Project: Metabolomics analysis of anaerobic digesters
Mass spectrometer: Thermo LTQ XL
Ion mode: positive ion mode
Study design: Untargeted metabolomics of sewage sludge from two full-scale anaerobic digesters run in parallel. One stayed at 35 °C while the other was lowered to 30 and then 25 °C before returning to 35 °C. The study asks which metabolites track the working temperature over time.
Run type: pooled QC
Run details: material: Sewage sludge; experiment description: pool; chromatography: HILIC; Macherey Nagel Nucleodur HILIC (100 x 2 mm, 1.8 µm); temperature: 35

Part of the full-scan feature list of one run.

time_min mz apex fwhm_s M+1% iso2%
22.02 256.964 8.3e3 8 - -
22.04 114.091 2.6e4 39 - -
22.04 288.117 2.1e4 38 - -
22.04 286.100 1.2e4 52 - -
22.07 164.096 1.8e4 27 - -
22.07 164.084 8.9e3 20 - -
22.08 81.987 1.5e4 14 - -
22.08 289.113 1.4e4 14 - -
22.08 164.129 1.3e4 35 - -
22.08 286.128 1.2e4 23 - -
22.10 268.097 4.1e4 6 - -
22.10 166.113 2.6e4 36 - -
22.11 447.640 8.2e3 22 - -
22.13 286.120 3.2e4 40 - -
22.14 199.180 1.5e4 26 - -
22.14 286.098 9.9e3 26 - -
22.14 83.060 9.6e3 25 - -
22.16 222.152 8.9e3 30 - -
22.16 89.071 8.4e3 13 - -
22.17 164.106 1.1e5 3 - -
22.19 166.106 3.5e5 113 - -
22.19 64.015 2.3e5 31 - -
22.19 164.049 2.8e4 54 - -
22.19 326.067 1.9e4 17 - -
22.19 214.083 8.2e3 15 - -
22.20 79.989 3.2e5 4 - -
22.20 325.073 3.2e4 15 - -
22.20 77.004 1.0e4 21 - -
22.22 123.091 2.8e5 5 - -
22.22 178.125 3.1e4 4 - -
22.23 167.110 1.7e4 25 - -
22.23 309.098 1.5e4 17 - -
22.25 114.091 2.1e4 11 - -
22.26 286.107 3.0e4 17 - -
22.28 79.989 2.8e5 5 - -
22.28 164.107 1.2e5 6 - -
22.29 193.143 9.1e3 40 - -
22.31 325.072 2.6e4 32 - -
22.31 158.153 1.1e4 30 - -
22.31 302.305 1.1e4 21 - -
22.31 99.091 9.5e3 12 - -
22.32 146.094 2.0e4 17 - -
22.34 286.101 9.4e3 11 - -
22.34 60.057 9.2e3 10 - -
22.34 286.254 8.3e3 88 - -
22.34 286.131 8.2e3 7 - -
22.37 79.989 2.7e5 5 - -
22.37 178.125 3.2e4 7 - -
22.38 309.098 1.0e4 9 - -
22.38 269.097 9.4e3 7 - -
22.40 286.107 3.1e4 14 - -
22.40 130.059 8.7e3 14 - -
22.43 146.099 2.0e4 9 - -
22.44 146.094 1.7e4 5 - -
22.44 81.988 1.6e4 22 - -
22.44 414.321 8.2e3 6 - -
22.46 79.989 3.3e5 16 - -
22.46 123.091 2.3e5 8 - -
22.46 88.075 1.6e5 91 - -
22.46 150.095 1.3e4 8 - -
22.47 164.140 1.8e4 12 - -
22.49 286.107 3.3e4 14 - -
22.49 66.150 9.1e3 142 - -
22.50 146.093 3.2e4 9 - -
22.52 60.044 3.3e5 17 - -
22.52 178.125 3.8e4 4 - -
22.52 212.086 2.6e4 47 - -
22.52 120.966 9.5e3 17 - -
22.52 286.102 8.6e3 7 - -
22.53 286.120 3.4e4 25 - -
22.55 268.098 3.4e4 10 30 -
22.55 164.079 1.9e4 13 - -
22.55 447.640 8.3e3 6 - -
22.56 309.098 1.0e4 12 - -
22.58 123.091 2.1e5 5 - -
22.58 114.091 2.4e4 29 - -
22.58 358.367 1.1e4 23 - -
22.59 164.105 6.6e4 5 - -
22.59 326.068 2.4e4 27 - -
22.59 77.004 1.0e4 10 - -
22.64 164.107 1.4e5 7 - -
22.64 164.104 4.0e4 16 - -
22.64 114.091 1.7e4 8 - -
22.64 204.141 1.6e4 37 - -
22.65 370.295 8.4e3 12 - -
22.67 288.117 2.3e4 40 - -
22.67 112.895 1.1e4 81 - -
22.67 286.128 1.0e4 18 - -
22.68 79.989 3.0e5 7 - -
22.68 286.107 3.2e4 20 - -
22.70 146.094 3.0e4 6 - -
22.70 268.097 2.6e4 8 - -
22.71 164.102 3.0e4 13 - -
22.71 286.105 2.2e4 8 - -
22.71 99.091 1.0e4 25 - -
22.71 164.129 9.9e3 28 - -
22.71 306.264 8.2e3 18 - -
22.74 164.124 1.5e4 23 - -
22.74 286.130 1.2e4 9 - -
22.74 83.060 9.0e3 23 - -
22.74 247.209 8.7e3 4 - -
22.76 164.079 2.4e4 14 - -
22.77 164.140 2.4e4 8 - -
22.77 124.087 8.6e3 8 - -
22.79 74.096 3.0e5 11 - -
22.80 64.015 2.0e5 26 - -
22.80 164.106 1.2e5 10 - -
22.80 164.119 2.4e4 16 - -
22.80 101.070 2.4e4 68 - -
22.82 325.073 2.9e4 12 - -
22.83 81.988 1.3e4 25 - -
22.83 345.170 1.2e4 26 - -
22.86 60.044 3.0e5 5 - -
22.86 74.096 2.7e5 5 - -
22.86 288.118 1.8e4 6 - -
22.86 447.641 9.9e3 14 - -
22.88 166.114 2.5e4 25 - -
22.88 164.140 2.0e4 5 - -
22.89 164.107 1.1e5 5 - -
22.91 286.120 3.4e4 6 - -
22.91 370.295 9.3e3 14 - -
22.94 60.044 2.9e5 4 - -
22.94 117.113 1.2e4 8 - -
22.95 79.989 2.8e5 11 - -
22.95 81.044 1.1e4 11 - -
22.95 158.153 9.1e3 49 - -
22.97 326.068 2.1e4 11 - -
22.97 286.129 1.2e4 7 - -
22.97 104.992 9.7e3 23 - -
22.98 164.106 9.8e4 8 - -
22.98 325.073 2.6e4 23 - -
22.98 302.305 1.0e4 35 - -
22.98 310.092 8.5e3 31 - -
23.00 164.140 2.1e4 10 - -
23.01 123.091 2.0e5 42 - -
23.01 75.099 9.2e3 17 - -
23.03 60.044 3.1e5 7 - -
23.03 178.125 3.3e4 61 - -
23.03 146.094 1.6e4 9 - -
23.03 180.978 9.1e3 20 - -
23.04 79.989 2.7e5 6 - -
23.04 289.113 1.2e4 23 - -
23.04 120.966 8.8e3 7 - -
23.06 164.090 1.1e4 9 - -
23.07 101.071 1.9e4 24 - -
23.10 164.106 1.3e5 7 - -
23.12 286.122 3.0e4 14 - -
23.12 382.028 9.1e3 76 - -
23.13 146.093 3.0e4 4 20 -
23.13 267.171 1.0e4 7 - -
23.13 286.128 9.9e3 12 - -
23.13 269.101 8.9e3 13 - -
23.13 199.001 8.6e3 32 - -
23.15 60.044 3.3e5 4 - -
23.15 246.206 3.6e4 203 - -
23.15 166.114 2.5e4 15 - -
23.15 325.069 1.6e4 11 - -
23.16 83.060 9.6e3 23 - -
23.16 306.263 8.3e3 15 - -
23.18 288.117 2.1e4 17 - -
23.18 309.098 1.1e4 21 - -
23.18 256.939 1.0e4 22 - -
23.18 358.367 8.5e3 59 - -
23.19 114.091 2.3e4 15 - -
23.19 222.152 9.8e3 27 - -
23.24 79.989 2.8e5 15 - -
23.26 204.141 1.4e4 30 - -
23.26 172.152 1.3e4 19 - -
23.26 268.098 1.2e4 5 - -
23.26 164.079 1.0e4 7 - -
23.27 74.096 2.7e5 10 - -
23.32 123.091 1.7e5 22 - -
23.33 64.015 1.7e5 5 - -
23.35 164.086 1.3e4 20 - -
23.35 164.132 1.0e4 42 - -
23.35 153.089 9.4e3 6 - -
23.35 196.952 8.5e3 15 - -
23.38 146.094 1.9e4 14 - -
23.39 88.075 1.8e5 24 - -
23.39 164.140 1.9e4 8 - -
23.39 193.142 1.0e4 28 - -
23.41 140.001 4.5e4 39 - -
23.41 268.103 2.1e4 50 - -
23.42 325.073 2.2e4 25 - -
23.42 593.200 1.6e4 18 - -
23.42 77.004 1.1e4 27 - -
23.42 195.087 8.5e3 33 - -
23.44 406.202 1.2e4 19 - -
23.47 164.140 2.3e4 6 - -
23.47 164.079 2.2e4 14 - -
23.47 104.992 1.1e4 21 - -
23.48 81.987 1.3e4 20 - -
23.48 117.113 1.2e4 22 - -
23.50 60.044 2.8e5 10 - -
23.51 74.096 2.6e5 20 3 -
23.51 286.106 2.7e4 17 - -
23.51 289.113 1.2e4 18 - -
23.51 286.099 9.7e3 12 - -
23.51 164.087 9.3e3 19 - -
23.53 164.091 9.1e3 19 - -
